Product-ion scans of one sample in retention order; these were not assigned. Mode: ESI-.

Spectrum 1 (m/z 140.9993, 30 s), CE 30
strong (>30%): 129.5981 70.6428 77.6724 73.1501

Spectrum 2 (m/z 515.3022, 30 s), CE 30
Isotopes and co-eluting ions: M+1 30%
strong (>30%): 515.3018
weak (<5%): 196.7870 96.9584 304.2163 128.8330

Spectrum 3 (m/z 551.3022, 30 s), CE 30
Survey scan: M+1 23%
strong (>30%): 551.3021
weak (<5%): 137.8220

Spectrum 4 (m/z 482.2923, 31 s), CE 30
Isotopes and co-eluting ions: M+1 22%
strong (>30%): 482.2920
weak (<5%): 120.5693

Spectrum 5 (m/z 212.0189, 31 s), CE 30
strong (>30%): 148.1113 146.0957 140.9996 92.0487
medium (5-30%): 136.0419 156.0107

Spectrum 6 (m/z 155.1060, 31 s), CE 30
strong (>30%): 155.1059
weak (<5%): 92.0487 126.1532

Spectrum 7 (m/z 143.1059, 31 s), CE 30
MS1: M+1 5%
strong (>30%): 143.1058
medium (5-30%): 143.0234

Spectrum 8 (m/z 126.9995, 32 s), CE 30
strong (>30%): 74.1834 116.0922

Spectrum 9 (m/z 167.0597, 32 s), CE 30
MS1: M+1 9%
strong (>30%): 167.0597
weak (<5%): 152.0094 148.9711 103.9248

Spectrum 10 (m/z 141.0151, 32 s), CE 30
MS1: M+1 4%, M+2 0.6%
strong (>30%): 71.0167 78.2058 70.9596

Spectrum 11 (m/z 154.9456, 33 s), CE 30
strong (>30%): 154.9456
weak (<5%): 72.9910

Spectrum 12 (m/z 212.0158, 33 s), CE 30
strong (>30%): 148.1114 146.0957 140.9997
medium (5-30%): 92.0488 136.0421 156.0109 212.0137 134.0262

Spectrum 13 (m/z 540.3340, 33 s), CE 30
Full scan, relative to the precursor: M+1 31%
strong (>30%): 540.3345
weak (<5%): 295.1092 118.0036 80.0732 121.0683

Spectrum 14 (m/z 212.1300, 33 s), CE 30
strong (>30%): 148.1113 146.0957 140.9997
medium (5-30%): 92.0488 156.0106 136.0419
weak (<5%): 134.0265

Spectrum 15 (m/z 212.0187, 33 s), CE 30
strong (>30%): 148.1113 146.0957 140.9997
medium (5-30%): 92.0488 136.0419 156.0107
weak (<5%): 134.0262

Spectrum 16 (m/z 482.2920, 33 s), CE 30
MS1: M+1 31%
strong (>30%): 482.2919
weak (<5%): 241.1289 455.2814 85.0978

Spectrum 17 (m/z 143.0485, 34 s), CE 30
strong (>30%): 143.0484
weak (<5%): 115.0535

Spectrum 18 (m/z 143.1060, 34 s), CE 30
strong (>30%): 115.0537 143.1059

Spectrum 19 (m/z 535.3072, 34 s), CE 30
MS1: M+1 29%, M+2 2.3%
strong (>30%): 535.3069
weak (<5%): 133.8224 96.9582 133.8351

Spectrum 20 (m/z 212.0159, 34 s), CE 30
strong (>30%): 148.1115 146.0958 140.9997 92.0488
medium (5-30%): 136.0418 156.0108

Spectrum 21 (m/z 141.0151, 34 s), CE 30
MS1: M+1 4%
strong (>30%): 116.9093 115.4497

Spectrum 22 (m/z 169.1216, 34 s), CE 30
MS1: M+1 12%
strong (>30%): 169.1216
weak (<5%): 169.1565

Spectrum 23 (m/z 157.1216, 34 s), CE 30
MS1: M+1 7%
strong (>30%): 157.1216
medium (5-30%): 113.9245
weak (<5%): 93.0522 98.9376 96.9745

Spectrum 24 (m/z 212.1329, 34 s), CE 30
strong (>30%): 148.1114 146.0958 140.9998 92.0488
medium (5-30%): 136.0419 156.0106 134.0266

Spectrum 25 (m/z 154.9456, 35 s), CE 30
strong (>30%): 154.9456
weak (<5%): 140.9214

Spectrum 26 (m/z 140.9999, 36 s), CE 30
strong (>30%): 90.7270 86.4069 117.1205

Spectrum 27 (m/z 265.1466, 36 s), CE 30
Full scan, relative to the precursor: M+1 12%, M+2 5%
strong (>30%): 265.1465 96.9583

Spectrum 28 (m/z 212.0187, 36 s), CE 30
strong (>30%): 148.1113 146.0958 140.9996 92.0488
medium (5-30%): 156.0109 136.0418

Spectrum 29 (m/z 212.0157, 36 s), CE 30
strong (>30%): 148.1114 146.0958 140.9998
medium (5-30%): 92.0488 136.0418 156.0107
weak (<5%): 134.0265

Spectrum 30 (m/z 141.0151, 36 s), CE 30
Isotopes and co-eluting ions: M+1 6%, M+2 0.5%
strong (>30%): 88.3554 104.3482 114.4302 100.9764

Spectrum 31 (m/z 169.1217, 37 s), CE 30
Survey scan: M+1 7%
strong (>30%): 169.1217
weak (<5%): 148.1374

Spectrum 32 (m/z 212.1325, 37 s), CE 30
strong (>30%): 148.1114 146.0957 140.9997 92.0488
medium (5-30%): 156.0106 136.0419 134.0260

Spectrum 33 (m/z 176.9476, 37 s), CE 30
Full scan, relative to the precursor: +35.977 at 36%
strong (>30%): 156.9412
medium (5-30%): 176.9475 158.9371
weak (<5%): 94.9789

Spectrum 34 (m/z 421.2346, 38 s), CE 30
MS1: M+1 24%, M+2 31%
strong (>30%): 198.3703 198.3890
medium (5-30%): 237.4291 79.4382 100.5594 121.9553

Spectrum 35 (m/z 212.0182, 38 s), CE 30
strong (>30%): 148.1113 146.0957 140.9997 92.0488
medium (5-30%): 136.0419 156.0109 134.0266
weak (<5%): 93.0328

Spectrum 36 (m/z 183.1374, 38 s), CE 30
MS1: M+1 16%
strong (>30%): 183.1374
weak (<5%): 115.9898

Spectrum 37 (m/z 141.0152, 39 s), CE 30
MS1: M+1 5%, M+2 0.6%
strong (>30%): 141.0191 126.0913 85.3170 84.9988

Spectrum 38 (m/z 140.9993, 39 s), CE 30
strong (>30%): 97.0950 103.8371

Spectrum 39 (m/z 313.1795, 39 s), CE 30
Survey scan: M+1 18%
strong (>30%): 313.1796
weak (<5%): 269.1906 274.8800 276.8776 294.8897 173.0948 304.2104 295.2243 224.1593

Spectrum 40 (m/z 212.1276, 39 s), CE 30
strong (>30%): 148.1114 146.0958 140.9996 92.0488
medium (5-30%): 136.0419 156.0108 134.0264

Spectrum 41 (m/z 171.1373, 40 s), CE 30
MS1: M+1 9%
strong (>30%): 171.1373
weak (<5%): 127.0748

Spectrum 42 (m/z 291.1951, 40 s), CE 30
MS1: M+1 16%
strong (>30%): 291.1952
medium (5-30%): 71.0486 234.9197 236.9150 219.1373
weak (<5%): 97.0641 235.1680 232.9234 207.1377 195.1365 241.0502

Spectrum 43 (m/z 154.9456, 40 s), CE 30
strong (>30%): 154.9456
weak (<5%): 72.9913

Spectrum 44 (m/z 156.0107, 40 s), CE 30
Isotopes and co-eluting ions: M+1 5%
strong (>30%): 156.0107 92.0488
weak (<5%): 79.9795

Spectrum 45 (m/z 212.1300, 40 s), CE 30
strong (>30%): 148.1113 146.0958 140.9996 92.0488
medium (5-30%): 156.0107 136.0419 212.1331 134.0265

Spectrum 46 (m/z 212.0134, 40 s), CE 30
strong (>30%): 148.1114 146.0957 140.9998 92.0489
medium (5-30%): 136.0420 156.0106 134.0263

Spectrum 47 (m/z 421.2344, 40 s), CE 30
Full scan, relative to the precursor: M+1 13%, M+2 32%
strong (>30%): 197.5564
medium (5-30%): 304.2208 112.6787 75.0903

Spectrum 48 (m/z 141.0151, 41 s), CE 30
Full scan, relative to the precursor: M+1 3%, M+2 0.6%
strong (>30%): 109.8425 104.3429 73.4850

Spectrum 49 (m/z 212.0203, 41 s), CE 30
strong (>30%): 148.1114 146.0957 140.9997
medium (5-30%): 92.0488 156.0108 136.0421 212.0243 134.0264

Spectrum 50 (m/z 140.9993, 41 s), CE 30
strong (>30%): 113.7673 136.4075

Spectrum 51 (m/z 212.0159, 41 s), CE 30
strong (>30%): 148.1114 146.0957 140.9997
medium (5-30%): 92.0489 156.0106 136.0419

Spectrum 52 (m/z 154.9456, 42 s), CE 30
strong (>30%): 154.9456
weak (<5%): 113.0568

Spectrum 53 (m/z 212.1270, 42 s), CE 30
strong (>30%): 148.1114 146.0958 140.9997
medium (5-30%): 92.0489 136.0419 156.0105 199.0024
weak (<5%): 134.0266

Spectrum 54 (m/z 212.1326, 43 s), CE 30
strong (>30%): 148.1114 146.0956 140.9997 92.0489
medium (5-30%): 136.0420 156.0108 134.0266

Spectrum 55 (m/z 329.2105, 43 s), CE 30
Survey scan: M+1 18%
strong (>30%): 329.2105
weak (<5%): 82.3008 267.0698

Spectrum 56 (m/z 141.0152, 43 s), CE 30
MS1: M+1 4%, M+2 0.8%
strong (>30%): 103.7880 117.8125 72.9361 77.1997

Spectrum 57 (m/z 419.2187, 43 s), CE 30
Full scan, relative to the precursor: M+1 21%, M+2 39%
strong (>30%): 358.8886 199.2363 354.8655
medium (5-30%): 254.9048 294.8979 199.2564 276.8872 245.0895 272.2619

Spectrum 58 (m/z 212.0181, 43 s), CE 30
strong (>30%): 148.1114 146.0956 140.9997 92.0489
medium (5-30%): 136.0418 156.0106
weak (<5%): 134.0264

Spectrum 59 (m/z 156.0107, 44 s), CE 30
strong (>30%): 156.0107 92.0489
weak (<5%): 78.9716 79.9795

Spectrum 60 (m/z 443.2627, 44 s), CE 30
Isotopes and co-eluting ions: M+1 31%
strong (>30%): 291.1906 170.4985 313.9495 123.2514 89.8253 162.5350

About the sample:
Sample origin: Homo sapiens
MS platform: Thermo Q Exactive Plus Orbitrap
Preparation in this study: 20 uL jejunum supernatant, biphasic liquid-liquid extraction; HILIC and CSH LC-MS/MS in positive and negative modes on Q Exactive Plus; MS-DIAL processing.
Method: CSH, negative mode
Material: jejunum lumen supernatant
Time: time point 8
Sample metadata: factor: Time point 8
Title: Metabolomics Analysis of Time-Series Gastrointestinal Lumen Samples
